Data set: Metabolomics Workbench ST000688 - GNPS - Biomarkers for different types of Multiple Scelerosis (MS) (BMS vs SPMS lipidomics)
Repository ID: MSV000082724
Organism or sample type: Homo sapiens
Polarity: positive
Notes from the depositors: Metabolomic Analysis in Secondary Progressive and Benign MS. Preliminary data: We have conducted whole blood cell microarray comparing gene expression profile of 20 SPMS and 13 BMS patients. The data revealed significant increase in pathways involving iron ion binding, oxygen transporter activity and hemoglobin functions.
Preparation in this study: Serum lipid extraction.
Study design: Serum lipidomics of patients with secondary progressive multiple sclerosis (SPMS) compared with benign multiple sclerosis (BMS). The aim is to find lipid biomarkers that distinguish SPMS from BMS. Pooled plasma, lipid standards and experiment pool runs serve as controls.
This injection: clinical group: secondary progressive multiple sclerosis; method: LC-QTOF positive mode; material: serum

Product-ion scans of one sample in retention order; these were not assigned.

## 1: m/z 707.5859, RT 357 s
strong (>30%): 707.5856
medium (5-30%): 184.0730 185.0763 186.0774
weak (<5%): 125.0001 187.0807 188.0824 689.5763

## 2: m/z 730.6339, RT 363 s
strong (>30%): 184.0729 185.0755
medium (5-30%): 124.9996 712.5827
weak (<5%): 728.2425

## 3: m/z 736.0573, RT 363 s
strong (>30%): 736.0595
medium (5-30%): 184.0716 185.0750 677.5275 706.5175
weak (<5%): 124.9984 502.4943 520.5090 521.5185 528.5133 529.5183 546.5236 547.5254 552.5322 553.5392 676.5320 682.4435 707.0222

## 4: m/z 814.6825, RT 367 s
strong (>30%): 184.0724 629.5460 806.5705 814.6797
medium (5-30%): 86.0970 628.5385 673.5206 756.5549
weak (<5%): 198.0881 502.3312 504.3435 550.3295 627.5312 630.5533 631.5205 743.6090 785.0403 811.9304

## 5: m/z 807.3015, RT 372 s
strong (>30%): 184.0728 185.0748
medium (5-30%): 125.0000 804.9733
weak (<5%): 86.0976 184.9583

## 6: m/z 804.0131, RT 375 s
strong (>30%): 621.4846 745.4779
medium (5-30%): 146.9811 184.0732 599.5029
weak (<5%): 489.2383 758.5740 783.5764 801.9568

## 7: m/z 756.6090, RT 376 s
strong (>30%): 184.0724 756.6089
weak (<5%): 185.0765

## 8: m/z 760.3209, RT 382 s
strong (>30%): 184.0722 185.0749
medium (5-30%): 124.9990 186.0768 758.1279
weak (<5%): 86.0967

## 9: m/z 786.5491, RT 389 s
strong (>30%): 184.0726 185.0755
medium (5-30%): 186.0773 784.0562
weak (<5%): 86.0972 124.9996

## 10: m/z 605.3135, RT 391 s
strong (>30%): 575.3053 605.3149
medium (5-30%): 117.0095
weak (<5%): 347.1778 403.2379

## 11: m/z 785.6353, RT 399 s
strong (>30%): 184.0723 185.0752
medium (5-30%): 783.0560
weak (<5%): 124.9992

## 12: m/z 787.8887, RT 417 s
strong (>30%): 184.0725 185.0745
medium (5-30%): 125.0000 184.9567 785.0700
weak (<5%): 86.0978 525.3738

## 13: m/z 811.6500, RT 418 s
strong (>30%): 184.0731 185.0759
medium (5-30%): 124.9997 808.9893
weak (<5%): 86.0974

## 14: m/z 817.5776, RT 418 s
strong (>30%): 817.5752
medium (5-30%): 184.0729 185.0762 506.3607 811.6097
weak (<5%): 502.3285 507.3622 526.3294 527.3348 603.5331 632.5806 634.5223 675.4357 675.9349 688.2884 758.5183 789.4708 814.9427

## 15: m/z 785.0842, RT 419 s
strong (>30%): 184.0721
medium (5-30%): 185.0756

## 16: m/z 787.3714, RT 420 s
strong (>30%): 184.0721 185.0740
medium (5-30%): 124.9993 785.0706
weak (<5%): 86.0972 184.9567 525.3737

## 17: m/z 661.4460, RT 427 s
strong (>30%): 264.2674 605.3743 661.4364
medium (5-30%): 252.2690 282.2793 493.2477 549.3148
weak (<5%): 437.1839

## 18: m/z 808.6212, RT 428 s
strong (>30%): 184.0721 625.5170 749.5096
medium (5-30%): 146.9804 603.5346
weak (<5%): 805.9855

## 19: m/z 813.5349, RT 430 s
strong (>30%): 184.0714 185.0738
medium (5-30%): 124.9987 810.9998
weak (<5%): 86.0966 525.3735

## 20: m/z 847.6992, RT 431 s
strong (>30%): 184.0717 847.6871
weak (<5%): 124.9990 185.0735 664.5592 836.6125 844.9291

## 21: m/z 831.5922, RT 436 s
strong (>30%): 184.0721 831.5866
medium (5-30%): 185.0751
weak (<5%): 186.0768 465.3443 648.5634 772.5436 772.5698 773.6243 813.6963 820.6170

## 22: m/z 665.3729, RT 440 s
strong (>30%): 567.2617 605.3143 623.3269 665.3705
medium (5-30%): 159.0807 215.1423 259.0721 271.2033 279.1152 305.0338 335.1768 353.1818 361.0953 437.1328 447.2355 493.1840 511.1991 549.2535

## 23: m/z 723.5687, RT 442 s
strong (>30%): 582.5430 723.5613
medium (5-30%): 580.5359 581.5403
weak (<5%): 705.6140

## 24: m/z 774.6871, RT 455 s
strong (>30%): 184.0732
medium (5-30%): 185.0760
weak (<5%): 124.9999 756.6462 772.1649

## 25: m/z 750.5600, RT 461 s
strong (>30%): 750.5564
medium (5-30%): 88.1130 184.0733
weak (<5%): 185.0764 361.2719 387.2910 390.2726 392.2945 551.3262 579.5348 580.5324 609.5136 609.5345

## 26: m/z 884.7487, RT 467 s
strong (>30%): 884.7565
medium (5-30%): 86.0966 813.6852
weak (<5%): 184.0731 198.0859 824.5566

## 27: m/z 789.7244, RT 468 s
strong (>30%): 184.0729 185.0761
medium (5-30%): 186.0772 771.6653
weak (<5%): 124.9995 787.1293

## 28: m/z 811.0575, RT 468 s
strong (>30%): 184.0719 627.5846 751.5773 752.5816
medium (5-30%): 626.5824 628.5886 750.5799 793.6595
weak (<5%): 185.0741 604.6116 752.5279 787.6664 809.0538

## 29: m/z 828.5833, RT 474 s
strong (>30%): 184.0727 828.5831
medium (5-30%): 185.0758 810.6848
weak (<5%): 198.0883 648.6304 666.6395 769.4876 785.5446

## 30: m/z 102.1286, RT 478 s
strong (>30%): 60.0469 60.0833 102.1292
medium (5-30%): 58.0673
weak (<5%): 72.0827 74.0980

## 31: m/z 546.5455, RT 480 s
strong (>30%): 151.0955 546.5486
medium (5-30%): 89.0610 280.2952 333.3143 347.3143
weak (<5%): 133.0877 252.2714 529.3759

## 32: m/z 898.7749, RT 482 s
strong (>30%): 839.5909 898.7729
medium (5-30%): 86.0976 715.5995 827.6982
weak (<5%): 184.0726 198.0879 655.6180 693.6201

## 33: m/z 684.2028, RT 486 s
strong (>30%): 684.2008
medium (5-30%): 221.0834 341.0183 355.0708 429.0868 666.6461
weak (<5%): 147.0647 207.0324 223.0640 266.9979 281.0520 282.2808 285.0118 326.9629 355.0501 359.0269 400.9861 475.0079

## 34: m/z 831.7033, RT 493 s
strong (>30%): 831.6968
medium (5-30%): 184.0726 669.6562
weak (<5%): 185.0764 186.0774 633.6309 648.4968 650.6350 651.6454 668.6516 772.4944 788.5656 813.6870 820.6658 823.6703 824.6713

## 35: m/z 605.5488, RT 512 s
strong (>30%): 236.2361 237.2390 264.2680 265.2716 587.5945
medium (5-30%): 224.2360 225.2389 250.2505 254.2471 255.2497 282.2779 575.5927 603.6576
weak (<5%): 95.0858 252.2659 283.2801 368.3879 369.3928

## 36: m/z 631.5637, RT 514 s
strong (>30%): 262.2530 263.2564 613.6108
medium (5-30%): 250.2526 251.2563 264.2687 265.2715 280.2633 281.2668 601.6119
weak (<5%): 282.2789 368.3886 369.3922 629.5955 631.5654

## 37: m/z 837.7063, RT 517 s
strong (>30%): 654.6156 778.6086
weak (<5%): 834.9808

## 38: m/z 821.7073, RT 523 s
strong (>30%): 821.7057
medium (5-30%): 638.5821 638.6403 762.5739 762.6330
weak (<5%): 184.0739 185.0755 608.6360 614.6228 632.6282 744.6199 761.5707 819.0655

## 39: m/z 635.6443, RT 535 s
strong (>30%): 635.6450
medium (5-30%): 264.2680 265.2709 266.2745 617.6366
weak (<5%): 252.2680 253.2701 254.2747 267.2775 268.2982 269.3029 282.2791 283.2823 284.2858 368.3876 370.3942 605.6312 633.5932

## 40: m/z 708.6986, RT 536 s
strong (>30%): 708.6974
medium (5-30%): 59.0619
weak (<5%): 264.2672 282.2804 409.3322 411.3508 435.3437 575.4984 603.5304 632.6342 650.6458 698.6431 706.4233

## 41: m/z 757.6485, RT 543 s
strong (>30%): 757.6475
medium (5-30%): 59.0634 184.0724 675.6485
weak (<5%): 185.0720 299.0565 338.2709 613.8865 672.6442 674.6415 683.6163 698.4728 739.6665

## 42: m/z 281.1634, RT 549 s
strong (>30%): 149.0223 150.0257 151.0277
medium (5-30%): 207.0901 281.1634
weak (<5%): 98.9764 100.9741 121.0265 122.0318 123.0311 161.0000 205.0889 206.0857

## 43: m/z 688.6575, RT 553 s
strong (>30%): 688.6563
medium (5-30%): 360.3521 640.6279
weak (<5%): 301.2130 302.2156 319.2251 320.2284 369.3526 638.5680 686.3401 686.3617 686.4487

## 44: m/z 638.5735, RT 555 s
strong (>30%): 620.6627 621.3116
medium (5-30%): 71.0858 268.3000 269.3018 270.3050 283.2640 283.3168 284.3246 287.3172 311.2940 335.1740 369.3961 370.3945 453.1253 509.1759 565.2481 636.5541

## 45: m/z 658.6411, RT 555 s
strong (>30%): 640.6285
medium (5-30%): 360.3519 658.6467

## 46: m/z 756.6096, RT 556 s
strong (>30%): 696.5839 756.6050
medium (5-30%): 337.2392 355.2509
weak (<5%): 184.0727 373.2615 397.2931 416.3100 714.5955 754.1602

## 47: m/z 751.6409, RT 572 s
strong (>30%): 751.6399
medium (5-30%): 88.1127 692.4994
weak (<5%): 89.1158 151.0736 284.2971 361.2672 362.2833 495.4935 523.5231 549.4807 550.4885 568.5043 691.5238 716.5903 733.7080 733.7388 734.5263

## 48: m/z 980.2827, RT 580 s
strong (>30%): 980.2776
medium (5-30%): 281.0504 355.0673 429.0863 503.1072 871.6754 922.6945
weak (<5%): 221.0814 295.0966 299.0624 341.0193 369.1165 415.0335 776.5790 822.6509 837.6871 898.7117 922.7485

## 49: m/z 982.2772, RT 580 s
strong (>30%): 982.2767
medium (5-30%): 355.0716 431.0818 504.1015 897.6898
weak (<5%): 221.0838 281.0497 282.0517 341.0204 356.0684 429.0879 475.0032 505.1106 905.6481 922.5815 922.6362 922.6833 964.0378

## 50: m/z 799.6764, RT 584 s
strong (>30%): 799.6771
medium (5-30%): 184.0725
weak (<5%): 261.2186 285.2380 317.2538 519.4330 521.4561 523.4706 543.4379 543.5074 545.4622 571.4702 599.5237 739.4245 781.6645 781.7343 797.0657

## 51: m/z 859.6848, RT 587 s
strong (>30%): 859.6850
medium (5-30%): 184.0724
weak (<5%): 185.0756 249.1836 557.4628 579.4352 581.5173 603.4356 781.5715 800.5189 842.6907 850.7094 856.9021 856.9744 857.0219

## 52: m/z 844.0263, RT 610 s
strong (>30%): 547.4778 577.5154 825.6979
medium (5-30%): 184.0729 233.1898 261.2187 264.2657 523.4694 545.4554 549.4903 559.5607 571.4704 573.4824 575.5172 599.5131 601.5275 605.5465 827.6987

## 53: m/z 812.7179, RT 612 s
strong (>30%): 184.0721 812.7192
medium (5-30%): 185.0740
weak (<5%): 314.2837 482.4444 500.4554 509.4498 518.4752 535.4709 549.4797 552.4938 606.5436 627.5325 810.1213

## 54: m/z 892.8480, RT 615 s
strong (>30%): 892.8450
medium (5-30%): 262.2521 264.2675 577.5182 612.6071
weak (<5%): 88.1124 392.3892 593.5119 605.5471 610.4873 610.5905 611.4987 612.5026 636.6271 874.8505 875.7581 889.9440

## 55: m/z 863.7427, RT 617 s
strong (>30%): 549.4863 562.4877 563.4954 564.5005 565.5090 566.5113 575.5024 577.5150 590.5110 603.5292 604.5283
medium (5-30%): 576.5065 578.5112 588.5065 589.5078 602.5192 605.5449 846.7512

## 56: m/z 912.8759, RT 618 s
strong (>30%): 912.8669
medium (5-30%): 591.5264 599.5021 608.8571 613.5175 615.5333 630.6167 632.6331 648.6270 827.7125 854.7280 894.8604 895.7730
weak (<5%): 609.8632 612.8857 625.5160 627.5319 650.6422

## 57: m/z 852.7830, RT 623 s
strong (>30%): 852.7804
medium (5-30%): 551.4919 552.4986 553.5065 554.5113 577.5081 578.5114 579.5175 580.5275
weak (<5%): 184.0716 550.4913 555.5160 576.5068 581.5292 597.4861 605.5364 606.5376 607.5431

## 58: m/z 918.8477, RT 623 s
strong (>30%): 613.8914 614.8953
medium (5-30%): 612.8864 615.8978 880.7420
weak (<5%): 264.2663 614.6218

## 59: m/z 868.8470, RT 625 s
strong (>30%): 868.8459
medium (5-30%): 262.2518 264.2679 586.5919 612.6075
weak (<5%): 236.2362 364.3554 392.3890 584.5730 585.4859 586.4866 603.5358 611.4985 612.5028 614.6213 625.5204 865.9434 866.0464

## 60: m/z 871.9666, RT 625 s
strong (>30%): 575.5011 599.4979 601.5148 868.7441
medium (5-30%): 262.2564 263.2562 264.2671 265.2695 573.4831 576.5082 577.5193 586.5854 588.6022 589.5159 614.6136 615.6164 854.8474 855.7385

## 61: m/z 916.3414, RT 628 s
strong (>30%): 611.8787 612.8851 916.3398
medium (5-30%): 613.8904 905.7575
weak (<5%): 601.5191 603.5345 610.8721 614.8937 623.5005 625.5151 633.6382 634.6390 898.8840

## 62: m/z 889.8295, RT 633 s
strong (>30%): 589.5178 590.5204 591.5325 592.5351 601.5165 602.5198 871.8653
medium (5-30%): 576.5046 578.5193 603.5316 604.5369 606.6177 607.6176 615.5364 615.6201 616.5355 633.6331 872.7744

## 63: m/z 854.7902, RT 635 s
strong (>30%): 854.7964
medium (5-30%): 552.5065 553.5074 554.5112 555.5131 578.5226 579.5236 580.5266 581.5296
weak (<5%): 184.0724 239.2367 525.4842 551.5016 577.5279 609.5679 695.5715 796.5217 837.7641

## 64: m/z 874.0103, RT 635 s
strong (>30%): 575.5011 577.5158 601.5154 855.7372
medium (5-30%): 265.2702 551.4999 573.4841 574.4834 576.5018 576.5985 599.5014 600.5074 603.5320 615.6255 616.6300 617.6249 856.7327 857.7658

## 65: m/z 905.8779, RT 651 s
strong (>30%): 603.5342 604.5377 605.5494 606.5523
medium (5-30%): 578.5214 607.5648 608.5678 632.5678 888.8081
weak (<5%): 265.2513 577.5174 631.5642 902.9191

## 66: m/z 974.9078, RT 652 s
strong (>30%): 873.7800 974.9084
medium (5-30%): 88.1118 603.5356 872.7828
weak (<5%): 88.0769 604.5358 605.4800 605.5449 872.8015 925.8118 956.9445 971.6918

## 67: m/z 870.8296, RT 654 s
strong (>30%): 579.5323 581.5403 582.5422 870.8281
medium (5-30%): 580.5363 583.5451
weak (<5%): 184.0717 253.2504 573.4884 601.5145 853.7419 868.0247

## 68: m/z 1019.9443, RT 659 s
strong (>30%): 369.3516 1019.9511
medium (5-30%): 737.6959
weak (<5%): 147.1164 731.6669 841.7592 937.8227 959.8184

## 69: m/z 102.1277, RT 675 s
strong (>30%): 60.0840 102.1293
medium (5-30%): 58.0674 60.0472 74.0982
weak (<5%): 57.0716 72.0825

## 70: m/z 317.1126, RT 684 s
strong (>30%): 317.1138
medium (5-30%): 80.9482 98.9779 149.0245 256.9658 257.2498 275.1491
weak (<5%): 257.2645 258.9333

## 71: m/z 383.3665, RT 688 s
strong (>30%): 301.1396 383.3661
medium (5-30%): 147.1154 161.1309 301.2884
weak (<5%): 81.0700 95.0851 133.0997 135.1153 149.1311 175.1463 189.1629 215.1782 243.2099 257.2245 301.2102 302.1431 313.2882

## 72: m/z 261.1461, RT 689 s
strong (>30%): 98.9761 99.9782
medium (5-30%): 88.1147 95.0866 139.9995 140.9613 141.0405 159.0340 159.0428 159.9134 160.0334 160.0429 197.9565
weak (<5%): 80.9459 141.0125 201.0152 220.1029

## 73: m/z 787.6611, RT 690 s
strong (>30%): 184.0723 787.6658
medium (5-30%): 185.0751
weak (<5%): 769.6559

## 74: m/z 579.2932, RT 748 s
strong (>30%): 301.1402
medium (5-30%): 579.2916
